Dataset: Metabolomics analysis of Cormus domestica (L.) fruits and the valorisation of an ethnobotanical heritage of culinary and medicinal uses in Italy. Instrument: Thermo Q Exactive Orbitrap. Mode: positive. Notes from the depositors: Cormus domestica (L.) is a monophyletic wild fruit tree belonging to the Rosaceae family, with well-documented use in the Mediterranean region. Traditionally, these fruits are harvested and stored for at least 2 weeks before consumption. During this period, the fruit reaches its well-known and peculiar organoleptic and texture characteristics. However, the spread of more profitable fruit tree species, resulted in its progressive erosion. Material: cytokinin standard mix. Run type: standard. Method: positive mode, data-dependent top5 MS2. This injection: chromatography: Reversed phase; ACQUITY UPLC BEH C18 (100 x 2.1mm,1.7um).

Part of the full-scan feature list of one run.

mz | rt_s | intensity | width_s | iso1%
228.232 | 235 | 2.1e5 | 98 | -
106.964 | 235 | 1.7e5 | 121 | -
284.266 | 235 | 1.6e5 | 18 | -
256.191 | 235 | 1.6e5 | 9 | -
297.155 | 235 | 1.5e5 | 11 | -
228.160 | 235 | 1.2e5 | 7 | -
125.060 | 235 | 5.2e5 | 214 | -
239.067 | 235 | 3.1e5 | 4 | -
247.012 | 235 | 2.6e5 | 58 | -
342.212 | 235 | 2.6e5 | 12 | -
206.154 | 235 | 2.2e5 | 25 | -
273.167 | 235 | 2.1e5 | 16 | -
107.971 | 235 | 2.0e5 | 126 | -
177.992 | 235 | 1.9e5 | 113 | -
221.078 | 235 | 1.9e5 | 39 | -
103.006 | 235 | 1.8e5 | 24 | -
136.000 | 235 | 1.6e5 | 59 | -
202.180 | 235 | 1.6e5 | 14 | -
493.090 | 236 | 1.3e6 | 4 | 23
143.034 | 236 | 9.7e5 | 17 | -
319.136 | 236 | 8.5e5 | 7 | -
328.160 | 236 | 5.1e5 | 8 | -
136.062 | 236 | 4.6e5 | 6 | -
344.133 | 236 | 3.7e5 | 3 | -
157.978 | 236 | 3.0e5 | 287 | -
120.056 | 236 | 1.9e5 | 80 | -
144.175 | 236 | 1.7e5 | 9 | -
120.044 | 236 | 1.6e5 | 16 | -
149.059 | 236 | 1.6e5 | 8 | -
103.075 | 236 | 1.5e5 | 26 | -
300.202 | 237 | 3.8e5 | 14 | -
225.073 | 237 | 3.4e5 | 83 | -
175.060 | 237 | 3.1e5 | 322 | -
218.103 | 237 | 2.4e5 | 12 | -
180.102 | 237 | 1.6e5 | 33 | -
195.113 | 237 | 1.3e5 | 7 | -
156.102 | 238 | 3.8e5 | 4 | -
174.112 | 238 | 3.7e5 | 4 | -
169.047 | 238 | 3.6e5 | 100 | -
171.989 | 238 | 1.7e5 | 64 | -
128.107 | 239 | 1.7e5 | 12 | -
267.120 | 239 | 1.7e5 | 16 | -
158.081 | 240 | 1.5e5 | 7 | -
156.081 | 241 | 8.7e5 | 33 | -
119.060 | 241 | 1.9e5 | 88 | -
239.161 | 241 | 1.5e5 | 7 | -
111.117 | 241 | 1.5e5 | 37 | -
305.157 | 242 | 8.0e5 | 13 | -
283.175 | 242 | 3.4e5 | 12 | -
328.233 | 242 | 2.0e5 | 11 | -
70.980 | 242 | 1.2e5 | 7 | -
128.987 | 242 | 1.1e5 | 9 | -
148.976 | 243 | 5.1e5 | 18 | -
314.181 | 243 | 4.2e5 | 6 | -
145.086 | 243 | 2.3e5 | 106 | -
356.191 | 243 | 1.4e5 | 3 | -
167.067 | 244 | 4.7e5 | 71 | -
117.980 | 244 | 1.7e5 | 9 | -
105.003 | 244 | 1.4e5 | 14 | -
185.081 | 244 | 1.3e5 | 14 | -
168.008 | 245 | 3.3e5 | 235 | -
214.144 | 245 | 1.7e5 | 32 | -
152.128 | 245 | 1.5e5 | 20 | -
157.047 | 245 | 1.4e5 | 62 | -
235.169 | 245 | 1.4e5 | 14 | -
165.985 | 245 | 1.3e5 | 11 | -
390.117 | 245 | 1.1e6 | 4 | -
174.029 | 245 | 7.1e5 | 222 | -
88.039 | 245 | 6.9e5 | 3 | -
127.075 | 245 | 6.9e5 | 10 | -
79.075 | 245 | 4.6e5 | 4 | -
436.113 | 245 | 4.1e5 | 3 | -
246.170 | 245 | 2.9e5 | 62 | -
153.007 | 245 | 2.5e5 | 30 | -
234.170 | 245 | 1.8e5 | 8 | -
227.175 | 245 | 1.7e5 | 16 | -
235.205 | 245 | 1.4e5 | 6 | -
275.258 | 245 | 1.2e5 | 5 | -
96.953 | 246 | 1.4e5 | 6 | -
215.164 | 246 | 1.4e5 | 11 | -
160.133 | 247 | 2.4e5 | 8 | -
272.186 | 247 | 1.2e5 | 12 | -
289.126 | 248 | 1.6e5 | 12 | -
186.112 | 248 | 1.5e5 | 21 | -
163.075 | 248 | 1.4e5 | 20 | -
215.089 | 249 | 1.4e5 | 7 | -
160.013 | 249 | 1.2e5 | 5 | -
130.056 | 250 | 3.7e5 | 187 | -
141.018 | 250 | 1.6e5 | 51 | -
133.065 | 250 | 1.2e5 | 19 | -
190.979 | 251 | 1.4e5 | 13 | -
158.081 | 251 | 1.3e5 | 11 | -
297.279 | 251 | 1.1e5 | 7 | -
174.149 | 252 | 1.3e5 | 7 | -
125.071 | 252 | 1.2e5 | 9 | -
202.109 | 253 | 7.5e5 | 12 | -
234.135 | 253 | 1.8e5 | 9 | -
183.026 | 254 | 2.1e5 | 202 | -
289.071 | 254 | 1.8e5 | 15 | -
117.980 | 254 | 1.3e5 | 9 | -
